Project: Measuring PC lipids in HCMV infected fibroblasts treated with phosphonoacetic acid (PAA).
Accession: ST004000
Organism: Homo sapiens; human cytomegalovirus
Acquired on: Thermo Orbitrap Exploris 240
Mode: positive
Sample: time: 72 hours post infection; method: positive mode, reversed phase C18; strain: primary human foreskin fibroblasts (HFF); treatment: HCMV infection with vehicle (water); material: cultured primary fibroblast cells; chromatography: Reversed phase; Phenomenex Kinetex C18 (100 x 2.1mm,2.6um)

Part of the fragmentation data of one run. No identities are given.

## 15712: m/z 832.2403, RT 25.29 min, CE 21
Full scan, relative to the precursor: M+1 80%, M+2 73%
peaks = [(102.0866, 5), (149.0452, 7), (156.9956, 4), (193.8839, 4), (221.0843, 9), (225.0434, 9), (239.0951, 8), (269.0750, 5), (281.0520, 11), (299.0618, 25), (341.0171, 7), (355.0703, 66), (359.0293, 5), (363.2563, 5), (423.8388, 5), (429.0871, 6), (452.3630, 4), (503.1071, 6), (550.5586, 5), (641.7845, 4), (729.7578, 5), (832.2403, 100)]

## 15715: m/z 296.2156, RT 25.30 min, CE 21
peaks = [(90.9767, 26), (109.9050, 7), (125.1074, 27), (207.1855, 61), (292.8667, 8), (296.2155, 100)]

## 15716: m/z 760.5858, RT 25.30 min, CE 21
peaks = [(149.0448, 30), (149.0750, 16), (203.0851, 100), (225.0424, 25), (240.2407, 17), (281.0510, 44), (283.0506, 24), (299.0615, 88), (300.0623, 30), (301.0594, 40), (342.7531, 18), (355.0692, 22), (356.0717, 16), (359.0279, 18), (361.0283, 22), (417.0357, 23), (430.0927, 17), (431.0887, 23), (504.1068, 23), (505.1042, 34), (555.7610, 17), (556.8847, 16)]

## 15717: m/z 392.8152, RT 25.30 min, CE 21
peaks = [(58.0073, 23), (69.0570, 15), (71.0855, 23), (149.0231, 93), (150.0269, 47), (164.0154, 15), (203.0854, 100), (237.8360, 18), (248.9139, 42), (280.1629, 28), (290.9636, 24), (292.8341, 15), (302.8198, 40), (392.8174, 30)]

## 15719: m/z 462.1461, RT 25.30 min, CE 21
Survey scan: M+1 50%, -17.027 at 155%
peaks = [(97.9972, 85), (132.1346, 91), (178.7910, 92), (418.3499, 100)]

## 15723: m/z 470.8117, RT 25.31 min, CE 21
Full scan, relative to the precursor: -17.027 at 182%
peaks = [(59.3589, 15), (78.7910, 15), (118.5920, 14), (154.8021, 15), (203.0858, 100), (231.5074, 15), (254.6348, 16), (311.3697, 19)]

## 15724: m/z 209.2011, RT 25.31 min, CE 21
peaks = [(50.8949, 2), (109.8975, 2), (134.8717, 2), (166.0673, 2), (167.8417, 2), (203.0854, 11), (209.2012, 100)]

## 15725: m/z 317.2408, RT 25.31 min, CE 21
peaks = [(71.8962, 15), (100.9587, 17), (102.1278, 63), (133.9810, 14), (202.0778, 100), (203.0851, 22)]

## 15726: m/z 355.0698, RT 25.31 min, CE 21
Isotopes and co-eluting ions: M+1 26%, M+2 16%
peaks = [(51.0248, 8), (73.0468, 16), (76.9363, 7), (202.0777, 44), (203.0854, 13), (210.8933, 8), (285.0106, 11), (355.0698, 100)]

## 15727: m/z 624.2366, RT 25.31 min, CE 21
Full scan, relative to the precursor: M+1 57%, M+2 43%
peaks = [(166.1060, 16), (202.0777, 100), (203.0851, 36), (221.0844, 44), (225.0433, 26), (295.1033, 29), (463.2242, 21), (496.5605, 19), (553.3370, 22), (620.3171, 20), (624.2375, 42)]

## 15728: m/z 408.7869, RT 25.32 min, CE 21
peaks = [(89.0540, 19), (133.9784, 18), (202.0779, 100), (203.0848, 22), (277.8589, 17), (318.7925, 81), (336.8023, 29), (363.7892, 31), (408.7871, 91)]

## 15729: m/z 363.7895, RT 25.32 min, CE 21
peaks = [(81.0315, 13), (202.0777, 100), (211.8439, 14), (224.1968, 15), (363.7888, 17)]

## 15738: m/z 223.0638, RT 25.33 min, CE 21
peaks = [(53.9889, 13), (65.9373, 13), (104.9345, 14), (141.8651, 13), (149.0231, 21), (202.0777, 84), (203.0851, 18), (223.0633, 100)]

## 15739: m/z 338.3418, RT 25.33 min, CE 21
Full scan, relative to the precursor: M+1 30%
peaks = [(54.0179, 13), (58.8925, 11), (64.9315, 12), (78.0679, 15), (199.9979, 12), (202.0777, 82), (203.0832, 14), (204.7759, 14), (314.2761, 14), (338.3415, 100)]

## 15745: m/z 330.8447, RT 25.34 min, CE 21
peaks = [(149.0288, 13), (166.0724, 13), (176.9111, 13), (184.1636, 12), (202.0778, 100), (203.0828, 19), (226.9832, 15), (330.8449, 53)]

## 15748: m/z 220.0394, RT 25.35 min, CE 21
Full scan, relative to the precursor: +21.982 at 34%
peaks = [(82.9027, 30), (104.0148, 23), (185.0656, 24), (202.0781, 100), (203.0845, 33)]

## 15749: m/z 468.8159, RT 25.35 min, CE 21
peaks = [(84.0652, 19), (157.9671, 24), (160.1143, 21), (202.0775, 100), (269.2441, 21), (271.3259, 20), (283.7450, 19), (318.7920, 33), (351.3456, 19), (371.6845, 19), (409.7893, 43), (427.7991, 26)]

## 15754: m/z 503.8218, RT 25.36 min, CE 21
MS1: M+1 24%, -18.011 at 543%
peaks = [(93.5184, 93), (99.7513, 100), (100.5939, 93), (299.0626, 99)]

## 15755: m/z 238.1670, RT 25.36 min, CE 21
peaks = [(72.9588, 6), (131.0857, 19), (132.0889, 21), (203.0861, 50), (238.1672, 100)]

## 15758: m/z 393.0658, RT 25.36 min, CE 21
peaks = [(68.9029, 13), (119.8926, 15), (149.0233, 27), (150.0265, 21), (203.0857, 100), (302.8218, 21), (393.0664, 26)]

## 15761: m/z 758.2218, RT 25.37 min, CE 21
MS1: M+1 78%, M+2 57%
peaks = [(107.0996, 2), (108.1322, 2), (149.0449, 5), (167.0552, 3), (196.8085, 2), (221.0845, 5), (225.0430, 5), (226.0703, 2), (239.0954, 3), (281.0508, 10), (299.0619, 27), (324.2561, 2), (341.0177, 4), (346.7411, 2), (355.0691, 13), (359.0285, 17), (415.0361, 12), (429.0883, 13), (503.1069, 12), (758.2211, 100)]

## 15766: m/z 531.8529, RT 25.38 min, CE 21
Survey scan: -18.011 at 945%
peaks = [(74.0876, 80), (78.0281, 65), (124.0435, 81), (217.8985, 77), (268.1480, 71), (375.1615, 100), (378.2189, 77), (428.0435, 78), (489.7594, 76)]

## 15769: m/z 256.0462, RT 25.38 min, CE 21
peaks = [(56.9738, 7), (85.0257, 7), (189.1666, 7), (194.0092, 58), (203.0854, 44), (233.7760, 6), (243.9822, 6), (256.0459, 100)]

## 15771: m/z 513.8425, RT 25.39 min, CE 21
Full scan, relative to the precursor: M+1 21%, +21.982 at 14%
peaks = [(104.1176, 14), (138.9041, 16), (185.8470, 17), (202.8862, 13), (203.0851, 100), (205.0511, 13), (251.1018, 16), (355.2211, 13), (408.7881, 18), (426.7971, 18), (489.8079, 18)]

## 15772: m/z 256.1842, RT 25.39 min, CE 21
peaks = [(57.9086, 2), (67.0885, 2), (154.0385, 1), (155.9693, 2), (194.0093, 12), (256.1842, 100)]

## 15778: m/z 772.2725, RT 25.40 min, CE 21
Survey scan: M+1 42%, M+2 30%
peaks = [(369.1210, 36), (386.9840, 36), (594.8196, 39), (683.2869, 40), (772.2734, 100)]

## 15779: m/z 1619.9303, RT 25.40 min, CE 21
peaks = [(152.3584, 67), (152.7081, 72), (207.0596, 67), (467.2521, 65), (565.1544, 79), (590.6260, 73), (637.8086, 79), (1553.6421, 100)]

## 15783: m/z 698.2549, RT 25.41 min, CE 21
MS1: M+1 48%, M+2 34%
peaks = [(201.0686, 15), (202.1250, 12), (221.0850, 39), (225.0436, 17), (239.0950, 29), (247.7617, 14), (295.1035, 31), (299.0604, 20), (365.7207, 13), (369.1223, 28), (698.2578, 100)]

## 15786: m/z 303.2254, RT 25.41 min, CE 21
peaks = [(70.2799, 28), (70.9275, 27), (76.4763, 33), (89.4662, 28), (94.6370, 33), (102.1277, 100), (157.2722, 33), (158.7765, 33), (166.7244, 32), (184.6986, 27), (265.7754, 30)]

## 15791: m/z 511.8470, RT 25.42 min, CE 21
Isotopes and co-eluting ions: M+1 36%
peaks = [(76.9971, 16), (170.2200, 16), (203.0856, 100), (312.8419, 16), (327.7681, 17), (410.4506, 16), (469.8033, 16), (486.5346, 16)]

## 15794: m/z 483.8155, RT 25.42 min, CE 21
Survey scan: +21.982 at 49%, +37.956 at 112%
peaks = [(59.0405, 100), (65.0745, 76), (85.9305, 70), (93.0038, 73), (99.8835, 85), (161.0831, 78), (177.0807, 75), (194.2009, 80), (204.8201, 83), (218.1427, 85), (390.0313, 79), (458.8408, 87)]

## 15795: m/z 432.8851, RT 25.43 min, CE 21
peaks = [(57.0814, 51), (59.0412, 56), (98.9843, 100), (153.0628, 54), (201.8681, 52), (301.0039, 56), (404.4700, 55)]

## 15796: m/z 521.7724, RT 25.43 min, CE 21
peaks = [(60.3227, 73), (63.1588, 75), (64.6441, 80), (70.4585, 77), (72.7774, 77), (104.2510, 76), (220.4492, 81), (229.6111, 79), (242.6491, 72), (330.8455, 100), (506.6517, 91)]

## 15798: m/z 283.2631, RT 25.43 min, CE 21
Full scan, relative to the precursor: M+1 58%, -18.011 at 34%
peaks = [(99.1203, 27), (192.9912, 26), (211.8363, 28), (280.7717, 28), (283.2634, 100)]

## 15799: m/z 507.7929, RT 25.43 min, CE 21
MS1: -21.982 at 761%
peaks = [(62.9043, 50), (75.9944, 57), (77.9484, 50), (108.0198, 58), (223.9209, 49), (235.1812, 60), (240.1805, 54), (305.9556, 58), (330.8441, 100), (354.2263, 50), (360.7804, 51), (366.1746, 50), (404.2161, 54), (488.5780, 54)]

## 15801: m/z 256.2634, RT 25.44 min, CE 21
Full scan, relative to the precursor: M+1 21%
peaks = [(194.0096, 9), (256.2634, 100)]

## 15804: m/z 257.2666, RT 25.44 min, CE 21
peaks = [(80.1115, 5), (89.0315, 6), (109.9913, 7), (154.0464, 5), (209.9314, 5), (257.2669, 100)]

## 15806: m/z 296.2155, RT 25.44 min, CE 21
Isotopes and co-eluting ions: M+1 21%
peaks = [(52.0507, 6), (53.9662, 6), (66.0825, 5), (79.9519, 6), (90.9768, 18), (96.9979, 6), (125.1073, 26), (140.0598, 7), (154.9437, 6), (207.1857, 47), (296.2156, 100)]

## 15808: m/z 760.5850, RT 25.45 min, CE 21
peaks = [(87.0273, 19), (101.0641, 22), (149.0448, 38), (184.0732, 35), (221.0848, 41), (239.0949, 24), (281.0508, 50), (282.0508, 22), (296.9865, 19), (299.0620, 100), (300.0634, 41), (301.0594, 65), (355.0696, 43), (357.0678, 33), (359.0273, 35), (415.0352, 32), (417.0331, 28), (429.0906, 33), (431.0859, 43), (505.1043, 32), (629.2533, 19), (760.5840, 74)]

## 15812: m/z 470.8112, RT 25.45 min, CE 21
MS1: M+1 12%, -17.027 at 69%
peaks = [(107.0628, 92), (133.0731, 82), (164.9081, 100), (185.9189, 91), (334.0748, 95), (427.9674, 100)]

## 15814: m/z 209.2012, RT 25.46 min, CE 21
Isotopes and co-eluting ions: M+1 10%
peaks = [(48.9117, 2), (149.0232, 3), (149.1972, 2), (209.2012, 100)]

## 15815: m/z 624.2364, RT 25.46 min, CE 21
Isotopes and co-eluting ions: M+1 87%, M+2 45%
peaks = [(90.0898, 14), (149.0180, 12), (203.0856, 100), (221.0844, 46), (239.0951, 21), (295.1028, 23), (369.1212, 13), (442.9232, 14), (452.0976, 12), (513.5256, 15), (624.2362, 39)]

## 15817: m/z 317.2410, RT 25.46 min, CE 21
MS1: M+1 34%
peaks = [(78.8835, 33), (102.1279, 100), (129.0788, 37), (130.0745, 40), (159.8461, 40), (209.8457, 31), (233.2344, 34), (245.1099, 32)]

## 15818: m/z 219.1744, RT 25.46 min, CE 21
peaks = [(203.0859, 36), (219.1744, 100)]

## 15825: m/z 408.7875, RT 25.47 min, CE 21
peaks = [(63.9939, 25), (89.9831, 23), (218.0674, 23), (281.0029, 25), (293.3377, 29), (318.7928, 100), (408.7872, 73)]

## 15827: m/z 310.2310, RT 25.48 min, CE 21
peaks = [(108.9048, 12), (179.9460, 13), (183.0785, 15), (185.8401, 12), (207.1860, 35), (310.2309, 100)]

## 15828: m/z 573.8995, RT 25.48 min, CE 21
peaks = [(83.5888, 93), (95.4093, 95), (111.5048, 84), (118.1728, 100), (130.3426, 84), (168.6093, 96), (170.6561, 96), (198.7454, 88), (263.3112, 93), (390.9941, 86), (522.3329, 93)]

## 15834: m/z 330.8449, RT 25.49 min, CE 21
peaks = [(181.0572, 15), (203.0857, 100), (242.7697, 14), (258.7185, 17), (288.6881, 15), (330.8440, 50)]

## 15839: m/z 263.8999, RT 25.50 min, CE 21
peaks = [(72.0812, 21), (174.0738, 22), (197.1620, 19), (203.0858, 100), (238.9791, 18)]

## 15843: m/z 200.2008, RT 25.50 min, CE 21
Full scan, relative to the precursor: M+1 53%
peaks = [(74.0963, 5), (140.1432, 31), (143.8698, 2), (200.2009, 100)]

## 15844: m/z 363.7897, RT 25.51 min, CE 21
peaks = [(118.1148, 16), (203.0851, 100), (211.0261, 13), (304.0583, 15), (318.7914, 17), (323.3995, 15)]

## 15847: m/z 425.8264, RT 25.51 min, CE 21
peaks = [(171.0927, 86), (299.0616, 89), (363.7916, 100), (387.3220, 99)]

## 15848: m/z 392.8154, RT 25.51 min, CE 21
peaks = [(61.0005, 16), (71.0855, 25), (119.0250, 15), (138.8475, 16), (149.0234, 100), (150.0269, 51), (164.8994, 14), (177.1398, 18), (203.0854, 93), (233.8779, 18), (272.3423, 16), (302.8197, 25), (308.9715, 15), (392.8156, 29)]

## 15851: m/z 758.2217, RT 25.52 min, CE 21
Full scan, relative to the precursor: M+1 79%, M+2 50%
peaks = [(82.9020, 2), (91.0574, 3), (100.8776, 2), (149.0449, 8), (167.0556, 5), (210.8651, 2), (221.0845, 6), (225.0430, 5), (239.0950, 5), (281.0506, 11), (299.0618, 34), (341.0180, 4), (355.0703, 8), (359.0283, 23), (415.0356, 12), (429.0883, 12), (451.9711, 2), (503.1084, 9), (548.1245, 2), (626.8076, 2), (676.1187, 2), (758.2216, 100)]

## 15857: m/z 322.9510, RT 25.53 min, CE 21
peaks = [(62.9550, 11), (69.9033, 12), (96.8536, 13), (123.9796, 14), (185.0400, 13), (202.0777, 100), (219.1373, 15), (263.9015, 19), (280.9043, 21), (281.9121, 51), (322.9508, 20)]

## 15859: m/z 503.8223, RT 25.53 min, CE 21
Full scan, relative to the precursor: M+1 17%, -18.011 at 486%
peaks = [(137.9343, 100), (150.0001, 77), (183.8336, 67), (199.2375, 77), (397.3615, 87), (468.7368, 91)]

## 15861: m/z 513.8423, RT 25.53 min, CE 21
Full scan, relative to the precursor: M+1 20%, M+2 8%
peaks = [(99.0893, 12), (148.8762, 14), (202.0775, 100), (203.0852, 21), (224.0157, 12), (270.9608, 12), (367.8259, 13), (408.7846, 20), (471.7959, 20)]

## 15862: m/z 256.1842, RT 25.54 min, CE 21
peaks = [(50.9117, 2), (134.9195, 2), (194.0091, 16), (202.0776, 13), (256.1841, 100)]

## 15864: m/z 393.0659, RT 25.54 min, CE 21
peaks = [(107.1082, 19), (124.0215, 15), (149.0233, 32), (150.0265, 21), (167.9368, 16), (202.0776, 100), (203.0855, 17), (248.9143, 23), (290.9604, 24), (302.8205, 30), (308.9720, 27), (393.0657, 32)]

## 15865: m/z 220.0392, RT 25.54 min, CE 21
peaks = [(131.9886, 15), (160.9896, 14), (169.2119, 16), (202.0778, 100), (203.0838, 19)]

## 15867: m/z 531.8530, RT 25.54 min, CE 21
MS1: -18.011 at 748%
peaks = [(61.9657, 14), (64.9084, 13), (202.0777, 100), (203.0840, 26), (223.9325, 13), (230.1451, 12), (277.9182, 14), (288.8359, 14), (312.7539, 18), (362.9897, 13)]

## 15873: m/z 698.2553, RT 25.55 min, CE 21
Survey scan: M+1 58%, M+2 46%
peaks = [(149.0450, 18), (202.0778, 78), (202.0886, 11), (221.0849, 38), (239.0952, 35), (295.1031, 31), (369.1220, 32), (596.8987, 12), (624.9920, 13), (659.0903, 12), (698.2550, 100)]

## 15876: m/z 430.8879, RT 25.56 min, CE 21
peaks = [(98.9842, 31), (101.0352, 13), (118.0379, 12), (118.9331, 15), (145.1500, 13), (158.9642, 24), (202.0776, 100), (203.0836, 16), (249.2888, 15), (430.8887, 29)]
